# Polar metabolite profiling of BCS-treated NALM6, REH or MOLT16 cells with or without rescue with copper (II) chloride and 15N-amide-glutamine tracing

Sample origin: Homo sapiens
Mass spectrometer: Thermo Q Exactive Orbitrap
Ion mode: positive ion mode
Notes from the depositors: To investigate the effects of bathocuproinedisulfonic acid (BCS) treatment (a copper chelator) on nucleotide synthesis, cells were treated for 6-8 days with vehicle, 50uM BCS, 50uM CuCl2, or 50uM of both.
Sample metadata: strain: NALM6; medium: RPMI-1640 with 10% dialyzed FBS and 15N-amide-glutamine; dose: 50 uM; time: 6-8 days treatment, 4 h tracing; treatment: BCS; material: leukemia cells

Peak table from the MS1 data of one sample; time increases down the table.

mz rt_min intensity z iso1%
288.118 10.77 6.3e4 - -
358.075 10.80 6.9e4 - -
172.061 10.80 6.2e4 - -
96.044 10.80 5.8e4 - -
598.000 10.82 5.0e5 1 28
203.053 10.82 1.9e5 - -
95.060 10.82 1.6e5 - -
447.066 10.82 1.5e5 - -
478.061 10.82 1.0e5 - -
146.981 10.82 1.0e5 - -
277.079 10.82 9.5e4 - -
261.021 10.82 9.1e4 - -
320.079 10.82 7.9e4 - -
307.084 10.82 7.4e4 - -
125.038 10.82 6.2e4 - -
517.130 10.82 6.1e4 - -
313.028 10.85 1.9e5 - -
289.066 10.85 1.9e5 - -
385.026 10.85 1.4e5 - -
349.075 10.85 7.5e4 - -
422.091 10.85 6.5e4 - -
273.036 10.87 6.6e5 - -
389.129 10.87 2.9e5 - -
150.998 10.87 1.2e5 - -
299.036 10.87 9.5e4 - -
142.948 10.87 8.7e4 - -
448.106 10.87 6.8e4 - -
322.112 10.87 6.4e4 - -
222.982 10.87 6.3e4 - -
277.054 10.90 1.3e5 - -
602.956 10.90 9.2e4 - -
467.100 10.92 9.9e4 - -
385.085 10.92 9.8e4 - -
318.080 10.95 5.0e5 - -
484.129 10.95 4.1e5 1 19
362.068 10.95 2.2e5 - -
342.041 10.95 2.2e5 - -
389.079 10.97 2.6e5 - -
243.060 10.97 1.2e5 - -
385.037 11.00 2.1e5 - -
318.092 11.00 1.9e5 - -
161.056 11.00 1.2e5 - -
281.037 11.00 1.0e5 - -
414.950 11.00 8.6e4 - -
336.102 11.00 8.0e4 - -
346.123 11.02 8.4e5 1 15
252.992 11.02 5.1e5 - -
236.076 11.02 4.7e5 - -
101.071 11.02 3.7e5 - -
448.120 11.02 1.7e5 - -
376.097 11.02 1.3e5 - -
482.996 11.02 1.1e5 - -
363.102 11.02 1.1e5 - -
268.966 11.02 9.4e4 - -
392.968 11.02 8.2e4 - -
186.040 11.02 7.3e4 - -
182.045 11.02 6.6e4 - -
363.054 11.05 3.9e5 - -
282.081 11.05 2.5e5 - -
259.055 11.05 1.9e5 - -
346.075 11.05 1.5e5 - -
469.000 11.05 1.3e5 - -
426.067 11.05 1.2e5 - -
424.108 11.05 1.2e5 - -
410.121 11.05 1.0e5 - -
376.086 11.05 1.0e5 - -
326.047 11.05 9.9e4 - -
288.081 11.05 9.1e4 - -
241.045 11.05 6.8e4 - -
259.044 11.05 6.8e4 - -
313.065 11.07 4.6e5 1 13
338.070 11.07 3.7e5 - -
349.086 11.07 3.6e5 - -
447.018 11.07 3.1e5 - -
331.076 11.07 2.9e5 - -
274.055 11.07 2.6e5 - -
310.076 11.07 2.5e5 - -
370.096 11.07 1.8e5 - -
292.065 11.07 1.6e5 - -
335.059 11.07 1.4e5 - -
200.041 11.07 1.2e5 - -
213.087 11.07 1.2e5 - -
426.089 11.07 8.9e4 - -
446.021 11.07 8.5e4 - -
198.149 11.07 8.3e4 - -
343.038 11.07 8.2e4 - -
323.079 11.07 8.1e4 - -
309.092 11.07 8.0e4 - -
321.063 11.07 6.1e4 - -
303.046 11.09 5.0e5 - -
366.101 11.09 5.0e5 - -
275.039 11.09 3.4e5 - -
286.055 11.09 1.7e5 - -
746.096 11.09 1.5e5 - -
476.032 11.09 1.0e5 - -
380.080 11.09 9.9e4 - -
454.997 11.09 9.4e4 - -
299.170 11.09 9.4e4 - -
734.059 11.09 9.2e4 - -
379.096 11.09 7.6e4 - -
725.922 11.09 7.5e4 - -
245.065 11.09 7.1e4 - -
442.062 11.12 6.8e5 1 16
303.081 11.12 3.6e5 - -
585.085 11.12 2.1e5 - -
441.065 11.12 1.5e5 - -
479.114 11.12 1.1e5 - -
408.078 11.12 9.6e4 - -
439.019 11.12 7.7e4 - -
219.057 11.12 7.2e4 - -
289.054 11.12 7.1e4 - -
272.076 11.12 6.3e4 - -
589.008 11.14 4.6e5 1 30
405.008 11.14 4.0e5 - -
180.050 11.14 3.4e5 - -
759.969 11.14 3.4e5 1 30
584.088 11.14 2.4e5 - -
252.071 11.14 1.9e5 - -
305.049 11.14 1.5e5 - -
753.964 11.14 1.5e5 - -
422.035 11.14 1.4e5 - -
533.965 11.14 1.3e5 - -
81.999 11.14 1.1e5 - -
333.092 11.14 1.1e5 - -
436.106 11.14 1.0e5 - -
216.018 11.14 9.8e4 - -
406.096 11.14 9.5e4 - -
461.103 11.14 9.4e4 - -
97.028 11.14 9.4e4 - -
545.961 11.14 7.6e4 - -
164.128 11.14 6.6e4 - -
246.984 11.17 5.4e5 - -
344.107 11.17 5.0e5 1 14
627.946 11.17 4.1e5 1 27
406.004 11.17 2.8e5 - -
236.124 11.17 1.9e5 - -
222.061 11.17 1.8e5 - -
547.000 11.17 1.7e5 - -
261.060 11.17 1.7e5 - -
551.954 11.17 1.6e5 - -
268.065 11.17 1.5e5 - -
191.019 11.17 1.4e5 - -
476.101 11.17 1.0e5 - -
423.032 11.17 1.0e5 - -
364.086 11.17 8.6e4 - -
356.081 11.17 7.4e4 - -
229.034 11.17 7.3e4 - -
124.024 11.17 7.0e4 - -
318.044 11.17 6.3e4 - -
410.072 11.17 6.0e4 - -
277.065 11.19 2.4e5 - -
287.039 11.19 1.3e5 - -
279.070 11.19 9.6e4 - -
422.092 11.19 9.5e4 - -
560.923 11.19 8.7e4 - -
315.081 11.19 8.7e4 - -
216.050 11.19 7.1e4 - -
188.056 11.19 6.1e4 - -
416.081 11.19 5.8e4 - -
364.064 11.22 4.1e5 - -
348.069 11.22 3.9e5 - -
308.061 11.22 2.5e5 - -
428.104 11.22 1.5e5 - -
152.057 11.22 1.2e5 - -
567.968 11.22 1.1e5 - -
302.048 11.22 8.5e4 - -
102.091 11.22 8.2e4 - -
178.123 11.22 7.4e4 - -
745.990 11.22 7.3e4 - -
195.977 11.27 1.2e5 - -
178.951 11.27 8.0e4 - -
178.038 11.27 7.5e4 - -
180.045 11.27 6.3e4 - -
251.087 11.29 3.0e5 - -
335.071 11.29 2.6e5 - -
382.077 11.29 2.5e5 - -
317.060 11.29 1.3e5 - -
309.226 11.29 9.5e4 - -
176.038 11.29 8.4e4 - -
438.123 11.29 7.9e4 - -
362.081 11.29 6.3e4 - -
707.008 11.32 3.8e5 1 45
132.042 11.32 3.0e5 - -
706.011 11.32 1.8e5 - -
206.114 11.32 1.4e5 - -
157.061 11.32 1.3e5 - -
370.077 11.32 1.2e5 - -
333.056 11.32 9.4e4 - -
411.104 11.32 7.2e4 - -
214.180 11.32 7.2e4 - -
461.358 11.32 6.5e4 - -
354.089 11.34 4.3e5 - -
74.024 11.34 4.2e5 - -
355.086 11.34 4.1e5 - -
156.027 11.34 3.6e5 - -
387.063 11.34 3.0e5 - -
353.092 11.34 1.3e5 - -
127.039 11.34 1.3e5 - -
261.036 11.34 1.3e5 - -
225.016 11.34 9.7e4 - -
